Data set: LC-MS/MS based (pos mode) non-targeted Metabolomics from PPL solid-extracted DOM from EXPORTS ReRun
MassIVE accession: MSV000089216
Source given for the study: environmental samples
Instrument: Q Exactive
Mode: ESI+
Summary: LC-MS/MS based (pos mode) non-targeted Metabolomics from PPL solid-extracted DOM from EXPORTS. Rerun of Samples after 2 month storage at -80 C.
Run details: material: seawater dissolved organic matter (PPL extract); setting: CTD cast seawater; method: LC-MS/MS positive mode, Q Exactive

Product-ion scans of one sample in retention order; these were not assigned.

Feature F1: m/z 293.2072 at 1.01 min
[74.0970/100 80.9483/32 275.1021/26 82.9451/17 190.9881/17 275.1387/15 57.0706/10 275.1735/9 126.0548/8 64.0165/7 214.0040/7 247.1093/6 230.8306/6 60.0843/5]

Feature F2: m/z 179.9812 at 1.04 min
[100.0247/100 118.0350/45 82.0143/34 179.9811/31 162.0913/15 134.0960/9 174.9754/6 156.9650/3 175.0449/3 152.0709/2 152.1064/2]

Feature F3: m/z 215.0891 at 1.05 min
[215.0881/100 209.9562/11 74.0971/9 170.0811/8 191.9897/8 70.0662/6 128.0713/5 155.0823/5 114.0550/5 126.0546/4 84.0448/4 149.0702/4 86.0604/4 83.0502/4 63.0313/4 208.9537/3 71.0960/3 197.0941/3]

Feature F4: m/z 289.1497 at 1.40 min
[289.1508/100 220.2573/5 74.0969/4 271.1077/2 245.1290/2 62.9823/2 58.0657/1 243.1075/1 239.0480/1 262.9540/1 93.9946/1 142.1298/1 215.0671/1]

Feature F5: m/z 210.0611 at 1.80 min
[205.0555/100 187.0450/54 161.0658/15 210.0594/13 184.0818/13 143.0553/11 166.0712/9 96.0812/6 192.1016/5 169.0345/5 114.0551/5 178.0860/4 86.0605/4 119.0856/4 151.1114/3 182.1178/3 164.1057/2 141.0399/2]

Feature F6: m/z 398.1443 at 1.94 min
[74.0970/100 334.0912/13 57.0706/9 380.1431/9 380.0942/8 362.1240/8 201.0916/8 262.1060/7 245.0778/7 274.1074/7 335.1179/6 173.0967/6 168.0650/6 338.0892/6]

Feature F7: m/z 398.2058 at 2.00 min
[303.1322/100 285.1652/45 208.0586/29 267.1553/28 74.0971/23 285.1216/19 190.0480/9 249.1465/3 326.1469/3]

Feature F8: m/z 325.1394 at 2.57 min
[325.1373/100 74.0970/80 210.1600/78 307.1276/77 142.0975/72 140.0705/60 307.1740/49 154.0977/41 189.0918/41 175.0751/36 261.1171/35 279.1314/34 119.0858/34 173.0966/32 147.0805/32 205.0863/31 261.0768/31 145.1012/30]

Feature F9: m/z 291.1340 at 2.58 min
[291.1329/100 274.1070/12 273.0846/11 187.0862/11 273.1220/10 246.1126/9 219.2050/7 121.0652/7 202.1225/6 230.1172/6 245.1218/6 256.0961/5 186.0913/5 255.0759/5 245.0854/5 124.0756/5 203.1064/5 157.1009/5]

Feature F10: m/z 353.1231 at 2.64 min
[335.1192/100 353.1263/95 307.1223/76 201.0909/74 173.0958/64 243.1015/60 74.0970/59 289.1105/57 271.0962/52 229.0856/47 159.0801/45 187.0752/45 145.1011/42 275.0922/41 215.1065/40 317.1039/39 175.0753/38 157.1008/37]

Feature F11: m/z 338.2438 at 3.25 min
[96.0812/100 114.0916/99 208.1333/67 338.2427/65 207.1492/39 95.0496/30 320.2332/27 112.0760/26 227.1755/23 69.0705/23 113.1076/19 225.1595/14 74.0969/10 190.1221/9 209.1643/9 321.2163/9 228.1601/8 131.1181/7]

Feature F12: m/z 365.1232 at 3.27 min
[365.1220/100 74.0970/88 347.1144/65 301.1081/63 273.1122/61 213.0916/59 255.1010/53 173.0961/52 319.1173/51 185.0968/49 227.1061/47 231.1005/46 259.0968/46 175.0754/44 189.0911/42 157.1009/40 211.1116/40 245.1170/39]

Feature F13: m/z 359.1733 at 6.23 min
[114.0916/100 214.0992/82 118.0419/20 144.0213/11 313.1417/5 157.1006/5 183.1166/4 267.1377/4 83.0493/4 74.0969/4 225.1278/4 171.1163/4 341.1355/4 107.0854/4 111.0444/4 207.1170/4 119.0857/4 96.0813/3]

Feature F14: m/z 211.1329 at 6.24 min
[123.0806/100 153.0911/86 211.1307/81 151.1120/52 111.0440/20 125.0962/20 71.0499/19 165.1280/17 123.1170/16 81.0703/15 147.1165/13 69.0705/13 193.1224/12 169.1008/12 95.0856/12 107.0855/12 119.0857/11 183.1171/10]

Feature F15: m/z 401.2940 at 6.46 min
[74.0970/100 183.1628/10 218.2210/8 114.0912/5 157.1011/5 218.2470/5 303.3358/5 147.1851/4 267.1373/4 109.0646/4 119.0853/4 173.0955/4 135.0806/4 211.1111/4 295.1675/4 337.1790/4 225.1254/3 57.0706/3]

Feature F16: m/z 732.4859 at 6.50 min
[74.0970/100 183.1622/60 185.1594/34 147.1857/11 303.3311/6 728.2192/4 543.8474/4 232.2164/3 294.2259/3 271.7610/3]

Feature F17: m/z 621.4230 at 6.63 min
[74.0971/100 183.1622/45 185.1593/10 147.1853/8 218.7456/8 57.0707/3 325.1610/2 263.7942/2 120.9136/2]

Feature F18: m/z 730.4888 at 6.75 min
[74.0970/100 183.1623/74 185.1590/15 147.1859/11 223.9896/4 403.2910/3 292.2282/3 294.2239/3 161.0701/3 414.6552/2 302.7777/2 153.9140/2 105.0683/2]

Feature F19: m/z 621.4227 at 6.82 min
[74.0970/100 183.1622/46 185.1593/10 147.1855/8 75.1002/3 303.3260/3 57.0704/2 75.0800/2 231.2099/2]

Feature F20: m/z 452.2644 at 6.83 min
[74.0970/100 57.0706/10 114.0913/3 303.3193/3]

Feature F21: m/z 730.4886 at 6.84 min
[74.0970/100 183.1623/83 185.1595/15 147.1854/11 292.2258/5 294.2238/4 401.2937/3 403.2884/3 114.0909/2 567.3669/2]

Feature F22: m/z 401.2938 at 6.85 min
[74.0970/100 183.1620/11 147.1851/4 57.0705/3 295.1678/3 114.0910/3 75.1001/2 189.0899/2 161.0956/2 195.1169/2 119.0858/2 123.0804/2 105.0702/2 269.1499/2 267.1365/2 183.1154/2 143.0849/2 55.0550/2]

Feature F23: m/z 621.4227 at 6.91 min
[74.0970/100 183.1623/43 185.1592/12 218.7587/9 147.1858/9 303.3350/2 57.0707/2]

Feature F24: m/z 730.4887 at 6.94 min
[74.0970/100 183.1623/79 185.1594/15 147.1856/13 292.2271/4 223.9882/3 294.2254/3 403.2864/2 231.2889/2]

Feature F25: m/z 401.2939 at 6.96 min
[74.0970/100 183.1627/13 220.2466/4 147.1854/4 220.2726/3 355.1910/3 57.0704/3 197.1327/2 93.0708/2 119.0864/2 173.0961/2 81.0701/2 169.1005/2]

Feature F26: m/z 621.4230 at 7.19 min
[74.0970/100 183.1623/46 185.1593/10 147.1857/9 57.0705/3 303.3390/2]

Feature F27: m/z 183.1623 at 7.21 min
[74.0970/100 113.9640/23 131.9741/12 72.9379/11 57.0706/10 159.9690/7 168.0929/7 155.9749/7 155.0850/6 98.9843/6 141.9587/5 159.9456/4 123.0805/4 56.9429/4 90.9479/4 81.0701/3 153.0701/3 177.9557/3]

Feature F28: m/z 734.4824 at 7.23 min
[74.0970/100 185.1592/47 183.1624/41 147.1855/13 75.1005/6 303.3323/5 103.1230/4 370.7987/4 217.8371/4 127.1300/3]

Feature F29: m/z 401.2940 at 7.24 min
[74.0970/100 183.1626/11 217.7619/10 355.1888/4 147.1855/4 57.0704/3 119.0855/3 303.3294/3 337.1797/2 173.1334/2]

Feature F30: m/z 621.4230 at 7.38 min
[74.0970/100 183.1624/52 185.1594/13 147.1857/8 57.0705/3 223.8802/2]
